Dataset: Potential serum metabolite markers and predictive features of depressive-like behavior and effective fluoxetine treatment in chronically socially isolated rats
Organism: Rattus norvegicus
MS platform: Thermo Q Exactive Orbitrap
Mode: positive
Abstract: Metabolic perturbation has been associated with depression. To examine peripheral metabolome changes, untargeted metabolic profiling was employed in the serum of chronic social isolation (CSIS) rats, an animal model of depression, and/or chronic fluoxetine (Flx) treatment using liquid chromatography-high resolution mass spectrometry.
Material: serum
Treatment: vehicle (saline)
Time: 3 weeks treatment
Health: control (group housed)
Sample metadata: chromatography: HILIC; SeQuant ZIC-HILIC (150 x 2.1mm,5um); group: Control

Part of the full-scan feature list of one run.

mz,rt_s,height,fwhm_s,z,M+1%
92.110,397,5.8e4,59,-,-
484.065,397,5.6e4,30,-,-
82.042,397,5.5e4,241,-,-
106.065,397,5.3e4,36,-,-
159.080,397,4.3e4,30,-,-
84.057,400,1.3e6,40,-,-
241.076,400,1.1e6,20,-,-
116.070,400,8.6e5,76,1,7
168.080,400,7.8e5,16,1,13
463.165,400,7.5e5,13,-,-
60.019,400,7.3e5,20,-,-
242.062,400,6.0e5,20,-,-
182.096,400,5.8e5,16,1,14
64.016,400,5.4e5,13,-,-
162.023,400,5.3e5,16,-,-
224.095,400,5.2e5,10,-,-
200.164,400,5.1e5,23,-,-
246.067,400,4.5e5,20,1,11
105.042,400,4.5e5,33,-,-
67.042,400,4.1e5,89,-,-
456.331,400,4.1e5,13,-,-
243.073,400,4.0e5,13,-,-
83.056,400,3.9e5,23,-,-
213.123,400,3.6e5,20,-,-
60.518,400,2.7e5,20,-,-
83.053,400,2.4e5,13,-,-
188.128,400,2.3e5,23,-,-
88.112,400,1.6e5,23,-,-
141.102,400,1.6e5,16,-,-
167.062,400,1.6e5,20,-,-
167.025,400,1.5e5,20,-,-
131.085,400,1.5e5,23,-,-
489.795,400,1.4e5,26,-,-
152.062,400,1.3e5,20,-,-
264.077,400,1.2e5,16,-,-
381.029,400,1.2e5,16,-,-
118.122,400,1.2e5,23,-,-
340.002,400,1.1e5,16,-,-
435.205,400,9.3e4,16,-,-
190.041,400,9.3e4,36,-,-
93.033,400,7.7e4,16,-,-
137.014,400,7.0e4,23,-,-
213.067,400,5.9e4,26,-,-
133.063,400,5.6e4,56,-,-
213.983,400,5.4e4,33,-,-
115.049,400,4.5e4,16,-,-
239.096,400,4.4e4,40,-,-
131.073,400,4.1e4,20,-,-
457.184,404,1.4e6,13,1,17
83.058,404,1.4e6,20,-,-
219.174,404,8.0e5,10,-,-
184.063,404,6.9e5,16,-,-
216.159,404,6.5e5,16,-,-
218.113,404,5.9e5,16,-,-
201.087,404,4.4e5,16,-,-
158.117,404,3.3e5,16,-,-
159.076,404,3.2e5,13,-,-
423.134,404,3.1e5,13,-,-
542.141,404,1.6e5,20,-,-
91.950,404,4.7e4,46,-,-
196.016,404,4.3e4,46,-,-
84.081,407,9.5e5,26,-,-
286.200,407,7.4e5,13,-,-
157.141,407,7.4e5,13,-,-
303.070,407,2.1e5,36,-,-
271.092,407,1.4e5,20,-,-
114.055,407,1.0e5,23,-,-
103.955,407,5.0e4,175,-,-
102.066,410,1.5e6,50,1,4
776.557,410,6.7e5,10,-,-
130.086,410,6.3e5,165,-,-
274.200,410,3.6e5,20,-,-
806.603,410,2.7e5,10,1,58
83.051,410,2.3e5,16,-,-
127.039,410,2.1e5,40,-,-
284.330,410,1.8e5,92,-,-
83.080,410,1.2e5,53,-,-
155.118,410,7.1e4,66,-,-
131.162,410,4.8e4,73,-,-
748.525,414,7.8e5,13,-,-
780.588,414,6.7e5,13,-,-
778.572,414,5.3e5,13,-,-
101.071,414,3.2e5,53,-,-
85.060,414,9.4e4,159,-,-
289.154,414,9.2e4,13,-,-
533.324,417,1.4e6,13,1,33
724.526,417,9.3e5,13,1,51
262.128,417,3.7e5,20,1,14
300.198,417,2.9e5,10,-,-
792.551,417,1.3e5,27,-,-
272.185,417,8.7e4,26,-,-
627.533,420,1.3e6,20,1,49
766.535,420,4.3e5,27,1,50
286.152,420,3.2e5,20,-,-
83.069,420,1.9e5,20,-,-
216.123,420,1.1e5,102,-,-
244.117,420,1.0e5,23,-,-
754.534,420,7.3e4,17,-,-
218.036,420,6.3e4,46,-,-
240.032,420,3.4e4,17,-,-
653.548,420,3.3e4,17,-,-
876.557,424,1.4e6,13,1,54
740.520,424,8.3e5,13,1,50
179.062,424,7.6e5,13,1,16
599.502,424,6.2e5,17,1,47
225.067,424,5.3e5,13,-,-
887.562,424,5.3e5,23,1,48
754.569,424,5.1e5,20,1,46
742.535,424,4.5e5,13,-,-
782.602,424,3.4e5,13,1,45
859.531,424,2.8e5,17,1,50
890.572,424,1.7e5,17,1,51
85.067,424,1.5e5,66,-,-
794.567,424,1.5e5,20,1,50
728.555,424,1.2e5,10,-,-
810.634,424,1.1e5,13,-,-
613.518,424,8.6e4,13,-,-
716.520,427,1.4e6,10,1,42
444.367,427,5.3e5,13,-,-
442.352,427,2.9e5,17,-,-
796.582,427,2.8e5,17,1,53
248.123,427,1.7e5,10,-,-
231.097,427,1.5e5,10,-,-
601.517,427,1.4e5,23,-,-
730.571,427,1.1e5,13,-,-
758.603,427,8.9e4,17,-,-
738.505,427,7.6e4,10,-,-
108.057,427,4.7e4,13,-,-
275.175,430,6.6e5,13,-,-
192.159,430,5.6e5,26,1,9
764.520,430,2.5e5,27,1,60
258.169,430,1.9e5,17,-,-
134.081,430,1.2e5,13,-,-
226.090,430,8.3e4,20,-,-
852.557,434,1.2e6,17,1,51
143.126,434,1.1e6,13,-,-
161.071,434,7.6e5,13,-,-
575.502,434,6.2e5,17,1,39
294.169,434,4.9e5,10,-,-
880.588,434,4.7e5,23,1,52
885.546,434,4.2e5,20,1,53
416.336,434,3.4e5,13,-,-
603.533,434,3.0e5,20,1,41
835.530,434,2.9e5,17,1,44
857.514,434,2.3e5,17,1,50
386.289,434,2.1e5,16,-,-
625.517,434,1.9e5,27,1,48
826.540,434,1.9e5,13,-,-
83.052,434,1.9e5,36,-,-
772.582,434,1.8e5,13,-,-
292.157,434,1.4e5,10,-,-
85.028,434,1.4e5,13,-,-
87.091,434,1.3e5,23,-,-
863.562,434,1.2e5,17,-,-
577.518,434,1.1e5,16,-,-
100.112,434,7.1e4,23,-,-
237.159,434,7.0e4,30,-,-
597.487,434,6.4e4,13,-,-
369.352,434,5.9e4,53,-,-
391.283,434,4.6e4,66,-,-
318.124,437,5.3e5,20,-,-
202.143,437,4.8e5,13,-,-
195.122,437,1.7e5,59,-,-
192.068,437,1.3e5,16,-,-
168.138,437,1.3e5,23,-,-
883.530,437,6.7e4,23,1,85
254.137,437,5.1e4,16,-,-
198.112,437,3.6e4,30,-,-
82.065,437,3.6e4,23,-,-
244.154,440,1.4e6,13,-,-
340.102,440,1.3e6,16,1,16
174.123,440,1.0e6,13,-,-
280.153,440,6.4e5,13,-,-
99.080,440,5.9e5,13,-,-
88.076,440,4.2e5,63,-,-
218.084,440,3.6e5,10,-,-
770.567,440,3.2e5,13,1,53
396.110,440,3.0e5,13,-,-
388.305,440,2.5e5,13,-,-
230.175,440,1.8e5,10,-,-
328.211,440,1.7e5,13,-,-
261.123,440,1.4e5,16,-,-
164.070,440,1.1e5,16,-,-
124.076,440,9.7e4,23,-,-
230.247,440,4.4e4,39,-,-
178.122,440,4.2e4,33,-,-
84.081,443,1.3e6,36,-,-
267.144,443,1.2e6,13,1,14
120.081,443,1.2e6,23,-,-
186.148,443,3.1e5,13,-,-
260.185,443,2.9e5,13,-,-
174.112,443,2.8e5,16,-,-
70.065,443,1.9e5,66,-,-
152.037,443,9.6e4,13,-,-
202.089,443,8.5e4,40,-,-
170.081,443,5.7e4,33,-,-
166.053,447,1.6e6,13,-,-
144.982,447,1.4e6,53,1,5
83.058,447,1.4e6,49,-,-
224.095,447,1.3e6,13,-,-
